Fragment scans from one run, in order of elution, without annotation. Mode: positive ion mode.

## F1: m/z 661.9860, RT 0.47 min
Major [>20%]: [315.0803 375.0106 622.0264]
Minor [<20%]: [164.9910 169.0572 248.9228 271.0882 316.0788 317.8932 322.9903 503.0467 545.8314 546.0571 599.9159 603.8404 619.0603 659.9005 659.9873]

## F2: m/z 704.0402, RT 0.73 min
Major [>20%]: [644.0173 645.0082]
Minor [<20%]: [420.7940 450.8039 477.9210 484.8196 490.9077 504.9138 506.7429 538.0176 603.1346 611.6443 614.8017 617.1877 642.9246 646.0172]

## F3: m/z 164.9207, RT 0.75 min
Major [>20%]: [120.0814]
Minor [<20%]: [116.9516 123.0193 125.9882 131.0223 146.9345 149.0616]

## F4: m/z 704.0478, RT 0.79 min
Major [>20%]: [644.0162]
Minor [<20%]: [330.8491 331.8387 490.7301 616.7680 624.7381 645.0017 645.0353]

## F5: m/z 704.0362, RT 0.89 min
Major [>20%]: [644.0081 645.0051]
Minor [<20%]: [80.9487 82.9438 544.9020 564.7474 580.8461 610.8138]

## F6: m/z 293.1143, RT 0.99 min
Major [>20%]: [132.0667 160.0608]
Minor [<20%]: [114.0566 161.0632 192.9491 205.0078 247.0886 272.8662 291.0108]

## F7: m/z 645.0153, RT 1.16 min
Major [>20%]: [478.6513 575.4434 645.0238]
Minor [<20%]: [395.3327 452.0112 474.7899 492.8377 528.7963 558.7595 558.8652 598.8800 606.0216 642.5530]

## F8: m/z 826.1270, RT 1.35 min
Major [>20%]: [205.0985 622.0246]
Minor [<20%]: [188.0714 205.8996 227.0697 249.0639 351.9642 353.9624 541.0685 552.9763 623.0297 639.9612 644.0044 669.9700 699.9343 714.9061 718.8512 766.6877]

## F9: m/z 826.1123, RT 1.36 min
Major [>20%]: [205.0961 622.0278 623.0292]
Minor [<20%]: [188.0652 216.9198 249.0606 414.0013 454.4963 475.9910 477.9874 540.0054 624.0217 677.8553]

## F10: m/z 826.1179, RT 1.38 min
Major [>20%]: [188.0717 205.0973 622.0297]
Minor [<20%]: [189.0688 206.0997 208.9730 227.0637 540.0089 543.9310 572.9645 623.0325 644.0195 731.4683 734.8739]

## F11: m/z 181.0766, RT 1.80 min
Major [>20%]: [124.0501 181.0759]
Minor [<20%]: [113.9661 141.9624 159.9718]

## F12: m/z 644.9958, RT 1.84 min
Major [>20%]: [264.9210 430.9157 486.9194 500.7756 508.8780 518.9110 598.0142 600.9339 626.8110 641.9971 645.0039]

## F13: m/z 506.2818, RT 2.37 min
Major [>20%]: [129.1023 130.0658 159.0913 488.3107 506.2804]
Minor [<20%]: [132.0723 156.1130 170.0579 175.1211 205.0957 260.1242 323.1754 388.7186 459.2393 479.2515 489.3248 502.0329 503.2561]

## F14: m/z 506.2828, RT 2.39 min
Major [>20%]: [506.2826]
Minor [<20%]: [110.0710 129.1030 130.0660 147.0750 158.0911 159.0914 170.0605 175.1204 246.1057 367.2308 401.2813 404.7467 472.7424 488.3194 494.5354 501.5339 502.0267]

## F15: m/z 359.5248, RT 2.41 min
Major [>20%]: [120.0818 175.1194 210.1234]
Minor [<20%]: [115.0910 130.1013 184.1114 190.1019 211.1486 217.1302 254.1582 256.9001 299.7873 305.1634 307.1618 322.1789 329.6662 330.6752 340.8503]

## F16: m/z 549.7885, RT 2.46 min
Major [>20%]: [549.7898]
Minor [<20%]: [110.0724 129.1043 130.0671 159.0889 288.2045 296.1501 297.1546 306.1166 315.0737 324.1480 325.1480 418.3419 435.1896 463.7501 472.7369 488.3229 511.8093]

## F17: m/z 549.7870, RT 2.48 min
Major [>20%]: [110.0704 324.1443 549.7889]
Minor [<20%]: [115.0512 228.1024 252.1297 296.1540 296.9258 325.1297 358.1271 366.9211 383.2318 444.9002 459.7374 466.2070 484.4565 524.0352 537.7853]

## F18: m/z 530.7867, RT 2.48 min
Major [>20%]: [530.7932]
Minor [<20%]: [157.1154 157.1397 175.1212 199.0853 211.1081 260.9570 263.2019 314.9963 380.9368 432.9050 441.1608 444.9824 469.9247 480.9800 500.7673 522.7803 527.2777]

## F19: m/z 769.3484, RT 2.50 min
Major [>20%]: [181.0607 187.0726 261.0923 271.0953 327.9173 445.2584 446.2494 461.1730 574.3136 603.2248 646.3245 648.7595 672.3417 676.3140 758.3976 759.4119 769.3525]
Minor [<20%]: [436.8785]

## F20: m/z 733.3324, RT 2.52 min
Major [>20%]: [389.1344 645.3267 733.3301]
Minor [<20%]: [120.0807 199.0928 261.1571 274.0901 353.1156 368.2324 388.2334 425.0482 428.1552 514.7698 568.2389 592.4807 619.2863 669.5026 701.7442]

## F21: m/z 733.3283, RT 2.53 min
Major [>20%]: [274.1021 645.3403 733.3297]
Minor [<20%]: [80.9454 136.0753 175.1091 225.1288 274.1976 505.8281 561.1828 575.3206 582.6821 604.8185 629.2290 632.7988 643.9958 646.3410 718.8029]

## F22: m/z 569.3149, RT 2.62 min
Major [>20%]: [569.3201]
Minor [<20%]: [136.0593 211.1044 250.9441 265.9404 271.7858 329.0508 330.2011 372.6548 384.0990 418.9315 423.2371 436.8658 456.4990 463.8415 472.9187 529.9312]

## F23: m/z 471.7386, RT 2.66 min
Major [>20%]: [86.0975 132.1032]
Minor [<20%]: [159.0927 170.0849 173.1366 245.1900 247.0282 313.1823 324.1473 341.1399 350.1501 383.1850 385.1576 397.1775 406.2005 414.9541 453.3415 462.7299]

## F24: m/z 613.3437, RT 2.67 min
Major [>20%]: [613.3403]
Minor [<20%]: [80.9487 86.0968 240.1018 259.1287 263.0878 278.8938 296.1460 376.9219 404.9416 409.1599 413.1070 435.8983 492.8778 497.5987 532.0539 548.8858 569.7637]

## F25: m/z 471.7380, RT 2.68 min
Major [>20%]: [86.0971 132.1062 170.0695 245.1870 296.1537 324.1455 358.1378 406.0376 444.8907 453.3131 453.3420]
Minor [<20%]: [99.9851 297.1647 320.9104 340.6510 356.9873 435.3342 454.3602]

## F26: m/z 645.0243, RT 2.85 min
Major [>20%]: [140.0654 227.1077 339.9181 376.9098 397.2792 398.7854 399.9380 415.3276 425.8075 427.1661 495.0708 503.3789 506.7905 517.0303 585.9128 629.1489 642.3334 643.3123]

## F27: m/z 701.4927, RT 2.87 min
Major [>20%]: [644.0130 701.4935]
Minor [<20%]: [90.9780 143.0588 247.0206 278.9781 479.7440 504.9113 568.3718 571.5109 635.5994 643.9379 645.0267 646.0023 662.0185 662.3052 674.1331 687.7539]

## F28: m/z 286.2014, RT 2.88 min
Major [>20%]: [85.0277 227.1252 286.2042]
Minor [<20%]: [82.9423 84.9625 95.0886 149.9600 196.0761 224.0505 225.1004 246.9158 267.2641 269.1250 280.9414]

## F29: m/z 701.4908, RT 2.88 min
Major [>20%]: [644.0100 701.5008]
Minor [<20%]: [136.0755 216.0968 314.8029 430.8383 436.8824 442.7857 509.9504 533.8241 544.8972 550.0927 552.8817 583.2339 607.6551 622.0269 638.2256 645.0344]

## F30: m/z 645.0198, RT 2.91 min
Major [>20%]: [131.0876 184.9100 203.0617 254.9233 275.1237 368.9745 382.9937 414.8816 424.9858 434.8917 446.9417 491.0481 518.8464 521.0539 572.1201 576.9555 586.9173 609.1166]

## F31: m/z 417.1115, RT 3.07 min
Major [>20%]: [228.0358 246.0454 264.0561 417.1128]
Minor [<20%]: [122.0677 124.1100 132.9946 145.0312 230.0306 232.0353 248.0486 265.0580 299.1523 331.0145 331.2161 415.1804]

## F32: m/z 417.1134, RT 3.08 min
Major [>20%]: [228.0346 246.0443 264.0527 417.1135]
Minor [<20%]: [205.0390 229.0347 230.0404 247.0455 265.0605]

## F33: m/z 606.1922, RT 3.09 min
Major [>20%]: [228.0342 246.0443 417.1140]
Minor [<20%]: [247.0484 264.0560 418.1212]

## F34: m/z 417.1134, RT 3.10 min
Major [>20%]: [228.0365 246.0443 247.0458 264.0559 417.1128]
Minor [<20%]: [138.0999 146.8723 208.0741 229.0344 248.0475 249.1038 279.1533 299.1222 345.1666 355.0424 370.0645 397.0321 397.1068]

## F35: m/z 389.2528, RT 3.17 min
Major [>20%]: [389.2499]
Minor [<20%]: [117.9996 149.0756 164.9309 187.0970 192.9199 212.0910 269.1415 301.0941 302.0936 343.9910 345.9762 346.9026 385.1923 386.9968 387.1206]

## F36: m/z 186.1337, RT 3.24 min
Major [>20%]: [127.0959 143.9601 145.1098 163.1152]
Minor [<20%]: [75.0267 79.0200 114.9579 121.0726 144.9879 145.9319 163.0043 163.0887 164.1229 165.1195 181.0098 181.1234 183.1163 186.1309]

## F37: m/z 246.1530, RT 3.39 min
Major [>20%]: [229.1281 246.1541]
Minor [<20%]: [83.0874 86.9905 121.1028 124.0874 125.0952 142.1587 144.0866 194.9070 202.2137 218.1388 226.8785 226.9062]

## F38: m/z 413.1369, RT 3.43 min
Major [>20%]: [142.9387]
Minor [<20%]: [134.1059 160.9460 161.1327 175.1525 229.8936 238.1151 254.2016 269.0828 271.2036 272.8300 322.2448 329.0392 337.2457 363.2300 368.9953 375.0060 411.3129]

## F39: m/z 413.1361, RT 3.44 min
Major [>20%]: [142.9386]
Minor [<20%]: [118.0718 159.1169 239.1545 252.1597 254.2076 255.1995 264.1575 268.2216 316.9114 319.2453 321.2589 338.2632 391.0855]

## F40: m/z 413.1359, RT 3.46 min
Major [>20%]: [142.9388 160.9502 413.1406]
Minor [<20%]: [76.0373 144.9381 147.1201 159.1187 162.0246 175.1472 244.2174 246.9119 253.1953 254.2065 352.1725 364.0260 384.0660 409.9196 411.0926]

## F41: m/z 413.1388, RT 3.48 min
Major [>20%]: [142.9385 197.1311 413.1423]
Minor [<20%]: [143.9440 144.9381 159.1211 160.9555 171.1052 237.1494 254.1879 256.9468 272.2097 302.9767 356.8621 367.2931 372.9344 382.9951 411.2667]

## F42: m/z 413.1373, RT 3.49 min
Major [>20%]: [142.9395 271.2164]
Minor [<20%]: [97.0999 160.9501 180.9052 197.1338 216.9203 227.1371 238.1383 252.1569 259.9851 272.2015 315.6862 350.9258 366.9973 395.2945 411.2146 411.3054]

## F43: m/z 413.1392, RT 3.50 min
Major [>20%]: [142.9377]
Minor [<20%]: [115.0397 160.9528 210.9200 215.8374 253.1982 255.1760 272.2096 293.1621 318.1690 321.2651 322.0561 329.9867 346.2000 352.1862 378.0560 411.3151 413.1346]

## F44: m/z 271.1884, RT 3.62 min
Major [>20%]: [271.1875]
Minor [<20%]: [140.9131 144.9965 213.8584 230.0462 244.9437 253.1908]

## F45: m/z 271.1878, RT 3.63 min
Major [>20%]: [271.1889]
Minor [<20%]: [134.9853 156.0096 158.9757 164.0729 173.1332 176.9725 202.9919 210.9998 245.0681 255.1629]

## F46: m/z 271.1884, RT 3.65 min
Major [>20%]: [271.1881]
Minor [<20%]: [106.0839 111.0194 131.0819 135.0438 141.1230 145.1097 151.1521 182.9454 196.1462 207.0452 208.9679 212.2434 215.1496 241.8855 255.1620 256.2676]

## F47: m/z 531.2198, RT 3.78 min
Major [>20%]: [531.2241]
Minor [<20%]: [98.9786 206.9575 267.1424 307.0327 308.1970 309.1884 311.9769 355.1844 372.7484 410.8671 415.1871 417.4984 445.1586 488.2747 498.1751 504.1956 529.0679]

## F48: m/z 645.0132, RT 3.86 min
Major [>20%]: [272.2555 279.1981 311.0273 384.9762 392.8028 396.8701 412.0524 492.1916 499.8367 507.3007 527.8129 542.8157 557.2141 558.9557 586.9343 624.9990 625.7504 641.4342]

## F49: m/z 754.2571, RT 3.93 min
Major [>20%]: [211.0855 299.1402 450.1255 468.1284 584.2587 738.2482]
Minor [<20%]: [188.0909 199.0332 300.1365 438.1122 451.1232 469.1282 585.2557 586.2823 597.5984 617.2671 653.8214 736.2668]

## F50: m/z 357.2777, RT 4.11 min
Major [>20%]: [135.1195 137.0399 147.1175 149.1298 163.0740 175.1487 190.1505 205.1184 215.1750 249.1847 257.2350 262.1826 274.8307 274.9424 293.2393 295.0001 333.1520 337.2504]

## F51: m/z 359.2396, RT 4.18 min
Major [>20%]: [359.2394]
Minor [<20%]: [134.0527 139.9908 166.9401 167.0716 285.8483 318.2119 341.2643 357.2104 357.2686]

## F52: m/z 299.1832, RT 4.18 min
Major [>20%]: [299.1801]
Minor [<20%]: [109.1057 156.8896 163.0330 183.1065 215.9311 238.0828 253.1763 268.7942]

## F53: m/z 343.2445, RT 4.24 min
Major [>20%]: [343.2447]
Minor [<20%]: [93.0336 149.0972 162.9126 203.1800 209.0437 217.0030 217.9468 235.8658 255.2275 271.2211 279.2311 304.1569 320.8503 331.0685]

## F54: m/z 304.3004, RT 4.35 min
Major [>20%]: [304.3033]
Minor [<20%]: [138.9869 163.9877 184.9300 212.2427 231.2092 302.3062 302.7093]

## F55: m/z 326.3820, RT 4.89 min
Major [>20%]: [261.8903 326.3794]
Minor [<20%]: [79.0043 83.0868 123.0769 129.0736 233.8927 241.1182 263.9035 267.2680 279.9077 287.9900 303.9240]

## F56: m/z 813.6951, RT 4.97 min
Major [>20%]: [184.0732 813.6862]
Minor [<20%]: [140.9000 185.0804 309.8090 318.9859 426.8638 591.6033 630.6777 635.6572 637.2178 645.4307 663.5364 676.4351 705.0551 713.0415 765.9940 812.1056]

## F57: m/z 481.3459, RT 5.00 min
Major [>20%]: [481.3494]
Minor [<20%]: [149.9428 185.8817 197.1305 235.1373 237.1467 285.8194 317.2124 339.2502 381.7763 401.2923 405.3291 428.7585 432.7238 447.3615 462.3516 478.3302 479.3337]

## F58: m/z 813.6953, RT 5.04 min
Major [>20%]: [184.0750]
Minor [<20%]: [104.1069 185.0762 186.8838 228.0382 265.0109 279.0173 498.9000 530.2784 531.6747 532.1238 547.3025 761.1409 776.9908 810.6229]

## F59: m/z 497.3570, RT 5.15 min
Major [>20%]: [497.3628]
Minor [<20%]: [127.0356 158.9552 185.1178 209.1249 212.1551 244.8814 281.1085 318.2399 372.7279 372.8655 375.6754 379.8180 444.8180 451.3332 471.2652 480.3657 495.1741]

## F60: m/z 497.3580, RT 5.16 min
Major [>20%]: [497.3654]
Minor [<20%]: [97.9544 169.1190 193.1621 228.7952 249.1774 277.0950 279.2370 327.8284 339.0739 341.2500 363.1601 365.2837 416.7434 417.3333 417.8007 439.1338 455.1974]

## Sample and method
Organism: Homo sapiens
Instrument: maXis
Title: DrugMetabolism
